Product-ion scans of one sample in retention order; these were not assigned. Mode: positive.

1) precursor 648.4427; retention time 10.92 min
[117.0905, 10]
[174.0727, 10]
[203.0930, 10]
[232.1150, 15]
[389.2511, 12]
[447.2939, 13]
[505.3361, 12]
[563.3755, 12]
[621.4175, 12]
[648.4436, 100]

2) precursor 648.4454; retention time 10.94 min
[117.0906, 10]
[174.0719, 16]
[203.0947, 10]
[232.1148, 12]
[261.1347, 10]
[447.2948, 12]
[505.3355, 11]
[563.3760, 9]
[621.4208, 9]
[648.4445, 100]

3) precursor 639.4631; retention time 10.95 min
[117.0912, 70]
[175.1327, 49]
[380.2469, 50]
[389.2525, 71]
[409.2650, 65]
[438.2879, 70]
[447.2953, 100]
[467.3088, 71]
[505.3354, 72]
[621.4208, 44]

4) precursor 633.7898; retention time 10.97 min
[87.0439, 47]
[99.0804, 45]
[108.0855, 100]
[115.0750, 38]
[117.0909, 93]
[137.1067, 45]
[157.1235, 58]
[175.1342, 75]
[233.1756, 53]
[447.2961, 49]

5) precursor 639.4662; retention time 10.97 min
[117.0913, 65]
[380.2463, 58]
[389.2523, 93]
[409.2694, 60]
[447.2937, 100]
[467.3129, 62]
[496.3310, 59]
[505.3366, 71]
[563.3757, 68]
[621.4190, 54]

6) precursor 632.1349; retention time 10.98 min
[87.0448, 58]
[99.0807, 41]
[108.0859, 100]
[115.0750, 40]
[117.0909, 84]
[137.1075, 43]
[157.1225, 46]
[175.1339, 75]
[389.2517, 41]
[505.3339, 46]

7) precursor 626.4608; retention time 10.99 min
[87.0446, 10]
[99.0801, 8]
[115.0748, 7]
[117.0906, 20]
[157.1228, 8]
[175.1339, 10]
[541.0100, 11]
[622.9600, 7]
[623.0317, 100]
[624.0341, 31]

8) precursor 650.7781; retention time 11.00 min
[174.0723, 11]
[203.0930, 12]
[232.1152, 14]
[249.0614, 10]
[307.1043, 12]
[337.1058, 19]
[648.1099, 81]
[648.4431, 100]
[648.7772, 51]
[649.1135, 24]

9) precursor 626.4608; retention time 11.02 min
[87.0436, 8]
[99.0801, 4]
[115.0764, 5]
[117.0915, 12]
[175.1333, 9]
[541.0098, 10]
[559.0158, 5]
[622.0278, 5]
[623.0321, 100]
[624.0353, 23]

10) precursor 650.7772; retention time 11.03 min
[174.0722, 13]
[203.0926, 10]
[232.1158, 11]
[261.1340, 8]
[337.1038, 24]
[621.4154, 9]
[648.1097, 84]
[648.4437, 100]
[648.7778, 56]
[649.1121, 22]

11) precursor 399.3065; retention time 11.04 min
[95.0850, 3]
[102.0909, 6]
[396.3410, 4]
[396.4190, 36]
[397.4262, 20]
[399.3086, 100]

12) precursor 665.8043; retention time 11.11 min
[117.0905, 79]
[174.0708, 64]
[203.0948, 68]
[232.1162, 91]
[261.1367, 100]
[351.2258, 67]
[389.2517, 87]
[447.2949, 65]
[505.3341, 78]
[563.3770, 66]

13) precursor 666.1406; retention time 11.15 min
[155.0795, 57]
[203.0940, 79]
[232.1139, 74]
[389.2507, 72]
[409.2676, 61]
[447.2956, 100]
[467.3076, 58]
[505.3358, 65]
[563.3757, 84]
[621.4161, 72]

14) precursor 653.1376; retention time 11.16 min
[87.0443, 46]
[108.0857, 62]
[115.0742, 36]
[117.0912, 80]
[157.1217, 38]
[166.1291, 31]
[175.1337, 57]
[337.1049, 100]
[447.2943, 33]
[505.3372, 36]

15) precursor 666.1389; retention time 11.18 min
[117.0911, 80]
[175.1316, 57]
[232.1136, 58]
[389.2508, 61]
[438.2899, 59]
[447.2943, 100]
[467.3071, 57]
[505.3354, 64]
[563.3765, 90]
[621.4224, 87]

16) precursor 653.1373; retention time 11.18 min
[108.0867, 60]
[115.0760, 31]
[117.0911, 70]
[157.1220, 40]
[166.1298, 26]
[175.1335, 47]
[337.1056, 100]
[447.2931, 33]
[563.3727, 31]
[621.4219, 25]

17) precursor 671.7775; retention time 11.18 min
[174.0729, 42]
[203.0933, 28]
[232.1151, 34]
[249.0624, 26]
[365.1508, 22]
[505.3374, 21]
[563.3760, 24]
[668.1245, 100]
[668.4604, 86]
[668.7980, 27]

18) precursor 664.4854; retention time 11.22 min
[117.0909, 74]
[203.0929, 84]
[232.1134, 100]
[389.2513, 71]
[438.2899, 75]
[447.2921, 71]
[467.3096, 61]
[505.3347, 95]
[563.3743, 82]
[621.4172, 78]

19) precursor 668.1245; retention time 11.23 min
[117.0908, 18]
[232.1156, 19]
[249.0637, 16]
[389.2550, 19]
[438.2870, 18]
[447.2916, 21]
[505.3336, 19]
[563.3764, 16]
[621.4173, 18]
[668.1243, 100]

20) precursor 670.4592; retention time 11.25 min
[174.0726, 10]
[203.0929, 12]
[249.0599, 9]
[307.1031, 8]
[365.1469, 8]
[667.4578, 96]
[667.7917, 100]
[668.1265, 67]
[668.4598, 25]
[668.7947, 11]

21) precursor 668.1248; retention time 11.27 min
[117.0902, 17]
[232.1125, 20]
[389.2508, 16]
[409.2680, 14]
[438.2915, 13]
[447.2940, 18]
[496.3371, 15]
[505.3335, 22]
[621.4172, 23]
[668.1240, 100]

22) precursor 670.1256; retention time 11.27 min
[174.0728, 9]
[203.0942, 7]
[249.0663, 7]
[365.1466, 9]
[563.3761, 8]
[621.4177, 11]
[667.4562, 83]
[667.7904, 100]
[668.1252, 68]
[668.4597, 27]

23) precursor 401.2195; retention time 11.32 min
[147.1178, 8]
[163.0750, 7]
[191.1440, 9]
[248.0719, 13]
[264.1035, 9]
[352.6800, 48]
[353.1824, 20]
[353.6786, 21]
[354.1774, 18]
[399.3084, 100]

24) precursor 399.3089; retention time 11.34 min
[133.9740, 3]
[147.1160, 3]
[248.0732, 5]
[352.6805, 11]
[353.1830, 4]
[353.6882, 4]
[354.1779, 4]
[399.3094, 100]

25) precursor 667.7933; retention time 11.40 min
[117.0905, 16]
[157.1215, 9]
[174.0726, 12]
[232.1134, 11]
[261.1356, 14]
[313.1967, 12]
[389.2547, 13]
[438.2829, 11]
[447.2930, 17]
[667.7897, 100]

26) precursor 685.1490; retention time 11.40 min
[99.0814, 91]
[203.0936, 60]
[313.1987, 66]
[380.2466, 59]
[409.2720, 60]
[438.2900, 100]
[447.2946, 62]
[505.3358, 73]
[563.3800, 92]
[679.4576, 91]

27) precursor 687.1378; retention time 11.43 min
[117.0918, 8]
[232.1172, 14]
[261.1347, 8]
[438.2861, 13]
[447.2940, 15]
[505.3351, 8]
[563.3708, 9]
[621.4227, 9]
[679.4586, 9]
[687.1385, 100]

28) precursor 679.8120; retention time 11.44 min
[117.0907, 20]
[175.1333, 19]
[337.1055, 53]
[365.1382, 100]
[366.1394, 24]
[389.2509, 17]
[438.2853, 15]
[447.2926, 23]
[467.8110, 16]
[505.3343, 25]

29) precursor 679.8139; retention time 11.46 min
[117.0911, 36]
[337.1065, 52]
[365.1362, 100]
[380.2471, 27]
[389.2531, 28]
[409.2655, 29]
[447.2917, 41]
[505.3388, 30]
[563.3745, 28]
[621.4169, 29]

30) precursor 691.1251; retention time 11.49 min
[174.0735, 23]
[175.0703, 14]
[203.0921, 15]
[307.1047, 17]
[423.1914, 15]
[621.4218, 14]
[687.1330, 15]
[687.4730, 100]
[687.8090, 64]
[688.1379, 30]

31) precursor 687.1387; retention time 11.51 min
[389.2490, 10]
[409.2686, 8]
[438.2903, 7]
[447.2932, 13]
[467.3106, 9]
[505.3341, 10]
[563.3765, 8]
[621.4150, 9]
[679.4615, 11]
[687.1401, 100]

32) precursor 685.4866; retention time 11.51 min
[117.0908, 66]
[175.1330, 64]
[389.2512, 64]
[409.2672, 82]
[447.2924, 100]
[467.3073, 64]
[505.3329, 65]
[563.3762, 82]
[621.4188, 67]
[679.4633, 77]

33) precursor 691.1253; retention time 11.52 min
[174.0718, 30]
[203.0951, 19]
[232.1153, 29]
[233.1125, 18]
[481.2312, 17]
[679.4630, 22]
[687.1418, 26]
[687.4739, 100]
[687.8090, 100]
[688.1427, 54]

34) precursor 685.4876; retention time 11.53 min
[117.0904, 76]
[389.2497, 79]
[409.2686, 65]
[438.2903, 75]
[447.2926, 100]
[467.3108, 90]
[505.3332, 95]
[563.3783, 88]
[621.4182, 77]
[679.4628, 97]

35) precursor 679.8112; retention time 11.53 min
[117.0905, 66]
[175.1322, 43]
[337.1057, 45]
[365.1371, 100]
[380.2469, 44]
[389.2538, 42]
[409.2703, 51]
[438.2895, 50]
[447.2946, 60]
[467.3119, 54]

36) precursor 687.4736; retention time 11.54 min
[117.0912, 12]
[389.2518, 15]
[447.2938, 16]
[467.3096, 13]
[496.3307, 14]
[505.3343, 14]
[563.3786, 15]
[621.4171, 14]
[679.4599, 18]
[687.4740, 100]

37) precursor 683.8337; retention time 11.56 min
[117.0912, 65]
[389.2491, 60]
[409.2665, 70]
[438.2899, 69]
[447.2917, 100]
[467.3134, 62]
[505.3331, 72]
[563.3773, 56]
[621.4186, 54]
[679.4579, 68]

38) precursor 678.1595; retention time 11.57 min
[117.0920, 37]
[337.1037, 35]
[365.1379, 100]
[389.2510, 30]
[409.2645, 35]
[438.2895, 27]
[447.2946, 34]
[467.3101, 43]
[505.3381, 37]
[563.3765, 29]

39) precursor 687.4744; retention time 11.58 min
[117.0907, 10]
[389.2523, 12]
[409.2664, 16]
[438.2888, 15]
[447.2939, 16]
[467.3127, 12]
[505.3351, 14]
[621.4165, 12]
[679.4595, 17]
[687.4735, 100]

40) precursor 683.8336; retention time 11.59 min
[117.0898, 60]
[175.1328, 60]
[389.2500, 84]
[409.2710, 91]
[438.2891, 100]
[447.2914, 93]
[467.3076, 85]
[525.3540, 66]
[621.4213, 61]
[679.4584, 68]

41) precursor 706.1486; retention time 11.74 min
[365.1357, 40]
[389.2491, 9]
[438.2892, 10]
[447.2953, 11]
[467.3084, 11]
[496.3344, 8]
[505.3347, 9]
[563.3807, 8]
[621.4241, 9]
[706.1534, 100]

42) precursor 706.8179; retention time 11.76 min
[117.0912, 12]
[365.1383, 41]
[380.2450, 13]
[409.2657, 19]
[438.2928, 16]
[447.2931, 17]
[467.3122, 14]
[496.3317, 18]
[505.3352, 15]
[706.8206, 100]

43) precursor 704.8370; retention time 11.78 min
[117.0903, 54]
[365.1353, 100]
[389.2520, 62]
[409.2705, 55]
[438.2899, 67]
[447.2905, 68]
[467.3098, 68]
[505.3375, 45]
[525.3513, 44]
[679.4616, 50]

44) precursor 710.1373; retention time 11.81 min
[247.0493, 5]
[365.1373, 21]
[366.1412, 5]
[621.4192, 4]
[706.1552, 6]
[706.4871, 91]
[706.8219, 100]
[707.1551, 61]
[707.4910, 22]
[707.8260, 6]

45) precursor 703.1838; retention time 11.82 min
[117.0919, 54]
[380.2473, 65]
[389.2521, 54]
[409.2686, 70]
[438.2926, 100]
[447.2940, 73]
[467.3130, 67]
[496.3311, 53]
[621.4134, 62]
[679.4633, 90]

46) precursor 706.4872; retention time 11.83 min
[117.0912, 6]
[365.1390, 8]
[389.2523, 6]
[438.2910, 8]
[447.2941, 8]
[467.3089, 7]
[505.3342, 7]
[563.3779, 5]
[679.4606, 7]
[706.4873, 100]

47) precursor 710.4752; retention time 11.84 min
[174.0722, 8]
[261.1373, 7]
[307.1043, 7]
[365.1394, 23]
[679.4636, 8]
[706.4860, 12]
[706.8203, 100]
[707.1565, 82]
[707.4896, 38]
[707.8286, 10]

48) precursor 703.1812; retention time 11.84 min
[117.0906, 65]
[389.2504, 78]
[409.2695, 61]
[438.2874, 62]
[447.2935, 100]
[467.3114, 65]
[496.3340, 67]
[505.3349, 69]
[563.3770, 64]
[679.4588, 97]

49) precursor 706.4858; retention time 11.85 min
[365.1367, 8]
[389.2516, 8]
[409.2678, 6]
[438.2874, 9]
[447.2931, 6]
[467.3094, 8]
[496.3310, 6]
[621.4183, 5]
[679.4598, 6]
[706.4857, 100]

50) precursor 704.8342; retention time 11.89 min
[365.1366, 84]
[380.2440, 77]
[389.2512, 96]
[409.2675, 82]
[438.2900, 98]
[447.2908, 97]
[467.3112, 100]
[505.3330, 97]
[563.3768, 77]
[679.4573, 82]

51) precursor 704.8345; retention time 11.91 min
[365.1376, 83]
[380.2470, 88]
[389.2512, 89]
[409.2686, 81]
[438.2885, 94]
[447.2940, 89]
[496.3310, 78]
[505.3336, 78]
[621.4160, 79]
[679.4619, 100]

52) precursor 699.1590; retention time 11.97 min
[117.0911, 76]
[175.1340, 52]
[380.2476, 72]
[389.2516, 79]
[409.2702, 100]
[438.2895, 86]
[447.2941, 80]
[467.3109, 95]
[496.3289, 58]
[505.3364, 67]

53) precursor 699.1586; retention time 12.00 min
[117.0906, 72]
[175.1336, 56]
[389.2491, 69]
[409.2672, 96]
[438.2896, 100]
[447.2942, 81]
[467.3102, 88]
[496.3304, 81]
[505.3351, 64]
[679.4609, 56]

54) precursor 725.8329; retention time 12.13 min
[380.2440, 3]
[389.2508, 3]
[409.2711, 3]
[438.2909, 4]
[447.2897, 3]
[467.3093, 4]
[496.3292, 3]
[525.3517, 3]
[554.3731, 3]
[725.8334, 100]

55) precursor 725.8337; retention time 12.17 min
[380.2487, 3]
[409.2683, 4]
[438.2868, 3]
[467.3086, 4]
[496.3365, 3]
[679.4683, 2]
[706.1548, 5]
[706.4935, 6]
[706.8208, 2]
[725.8347, 100]

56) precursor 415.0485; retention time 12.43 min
[105.0341, 36]
[149.0598, 100]
[150.0647, 7]
[150.9835, 9]
[168.9963, 6]
[195.0102, 7]
[212.9848, 15]
[230.9954, 4]
[239.0022, 22]
[283.0259, 24]

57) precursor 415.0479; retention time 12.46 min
[105.0334, 52]
[149.0597, 100]
[150.0622, 9]
[150.9833, 14]
[168.9955, 4]
[195.0103, 10]
[212.9850, 14]
[239.0007, 19]
[265.0155, 5]
[283.0273, 29]

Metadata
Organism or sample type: Homo sapiens
Instrument: maXis
Preparation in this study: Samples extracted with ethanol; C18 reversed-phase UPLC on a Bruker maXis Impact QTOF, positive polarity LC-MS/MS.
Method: C18 RP-UPLC maXis Impact positive mode
Clinical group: healthy late preterm infant
Material: feces
Keywords: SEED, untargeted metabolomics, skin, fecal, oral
